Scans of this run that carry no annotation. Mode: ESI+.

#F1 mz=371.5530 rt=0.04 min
<peaks>
147.184  100
259.293  72
241.179  37
354.335  18
258.959  10
353.408  7
286.310  7
161.211  5
355.135  5
</peaks>

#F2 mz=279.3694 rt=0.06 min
<peaks>
149.135  100
219.122  50
205.107  43
201.123  15
167.208  4
</peaks>

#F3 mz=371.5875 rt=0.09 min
<peaks>
147.193  100
259.262  69
241.225  35
355.164  26
263.211  12
354.190  9
353.305  6
233.055  5
</peaks>

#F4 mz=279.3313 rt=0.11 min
<peaks>
149.103  100
219.123  51
205.125  41
217.054  6
201.163  6
243.232  6
215.211  5
</peaks>

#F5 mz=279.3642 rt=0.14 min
<peaks>
149.113  100
205.149  50
219.108  47
261.179  8
</peaks>

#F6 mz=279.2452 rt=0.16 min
<peaks>
149.127  100
219.135  48
205.170  24
215.129  7
243.161  7
201.114  6
165.086  5
223.084  4
</peaks>

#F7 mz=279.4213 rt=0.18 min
<peaks>
149.143  100
219.123  68
205.102  57
191.199  6
177.023  5
173.135  5
223.156  5
199.193  4
</peaks>

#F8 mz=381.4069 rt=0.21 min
<peaks>
243.191  100
261.207  85
215.201  68
275.176  50
181.203  46
225.204  28
199.217  22
293.267  22
279.196  20
163.172  19
197.097  18
233.163  17
201.176  16
183.145  13
247.232  13
221.191  13
187.183  13
189.135  11
</peaks>

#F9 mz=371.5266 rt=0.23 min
<peaks>
147.174  100
259.233  74
241.240  40
354.151  8
240.211  6
</peaks>

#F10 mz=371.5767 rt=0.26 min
<peaks>
147.180  100
259.250  56
241.167  27
354.255  10
</peaks>

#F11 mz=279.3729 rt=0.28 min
<peaks>
149.134  100
219.124  53
205.149  45
201.134  17
197.117  4
</peaks>

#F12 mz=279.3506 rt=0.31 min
<peaks>
149.133  100
219.125  69
205.110  60
201.146  15
191.094  10
223.226  9
167.124  8
233.055  5
</peaks>

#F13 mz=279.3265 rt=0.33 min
<peaks>
149.144  100
219.104  79
205.172  29
201.090  17
223.120  5
187.148  4
215.185  4
</peaks>

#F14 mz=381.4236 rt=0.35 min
<peaks>
261.183  100
243.172  53
215.186  52
275.224  36
197.182  33
233.229  22
181.166  20
225.157  15
199.204  15
171.204  14
247.239  10
293.194  10
205.135  10
187.171  10
179.169  9
163.151  8
169.114  7
155.113  7
</peaks>

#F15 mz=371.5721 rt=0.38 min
<peaks>
147.149  100
259.255  46
241.197  33
240.906  10
354.218  8
355.181  8
171.162  7
</peaks>

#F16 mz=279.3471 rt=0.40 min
<peaks>
149.124  100
219.165  57
205.140  44
201.182  12
261.111  8
</peaks>

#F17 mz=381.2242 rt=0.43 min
<peaks>
243.154  100
261.184  63
215.191  53
181.133  46
225.182  43
197.197  36
199.151  22
247.242  21
163.148  18
201.158  18
275.203  16
187.181  16
189.215  14
279.254  13
169.170  13
149.169  11
173.150  11
363.286  9
</peaks>

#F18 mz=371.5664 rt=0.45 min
<peaks>
129.158  100
147.185  73
259.230  56
241.210  17
355.177  5
354.242  5
</peaks>

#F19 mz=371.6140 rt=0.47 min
<peaks>
147.178  100
259.239  73
241.255  33
354.233  13
240.901  7
</peaks>

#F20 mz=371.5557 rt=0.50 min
<peaks>
129.161  100
147.170  59
259.281  31
241.152  26
354.308  8
</peaks>

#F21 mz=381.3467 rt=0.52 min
<peaks>
243.172  100
261.239  99
215.178  89
181.201  55
275.169  52
225.158  52
199.200  45
197.181  40
201.151  28
163.135  28
173.174  23
247.266  21
169.152  21
161.139  17
293.207  17
187.168  14
205.195  13
279.200  13
</peaks>

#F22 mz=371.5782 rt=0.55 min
<peaks>
129.139  100
147.140  57
259.270  26
241.258  18
240.934  7
355.151  5
</peaks>

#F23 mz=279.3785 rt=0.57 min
<peaks>
149.120  100
219.136  48
205.136  38
223.206  12
261.189  5
201.129  5
</peaks>

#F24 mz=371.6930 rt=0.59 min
<peaks>
129.166  100
147.162  63
259.230  43
241.186  23
</peaks>

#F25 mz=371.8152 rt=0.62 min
<peaks>
147.177  100
259.277  70
241.231  26
354.274  9
356.117  6
223.210  4
</peaks>

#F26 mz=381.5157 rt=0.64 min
<peaks>
243.167  100
261.161  99
215.185  52
197.176  34
275.164  33
225.182  32
293.298  21
199.206  20
181.146  19
163.135  17
201.184  17
173.184  15
233.209  14
187.167  13
221.125  11
229.202  10
363.229  10
217.147  10
</peaks>

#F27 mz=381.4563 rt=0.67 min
<peaks>
243.165  100
261.235  70
215.194  68
225.148  36
197.197  35
181.213  34
201.172  21
247.230  17
199.207  17
187.183  16
279.218  15
161.179  13
275.187  12
349.211  12
165.147  11
217.202  9
179.106  7
171.198  7
</peaks>

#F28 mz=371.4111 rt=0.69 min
<peaks>
129.123  100
259.279  71
147.149  62
241.216  29
354.399  4
</peaks>

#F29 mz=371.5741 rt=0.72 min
<peaks>
129.171  100
147.152  48
259.282  24
241.202  23
240.833  7
</peaks>

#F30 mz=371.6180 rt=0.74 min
<peaks>
129.155  100
147.170  57
259.267  45
241.237  21
240.947  6
268.992  5
</peaks>

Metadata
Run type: blank
Method: positive mode, ion trap
Study: C.lacinia e T. diversifolia
Keywords: LC-MS, Chlosyne lacinia, Tithonia diversifolia
Repository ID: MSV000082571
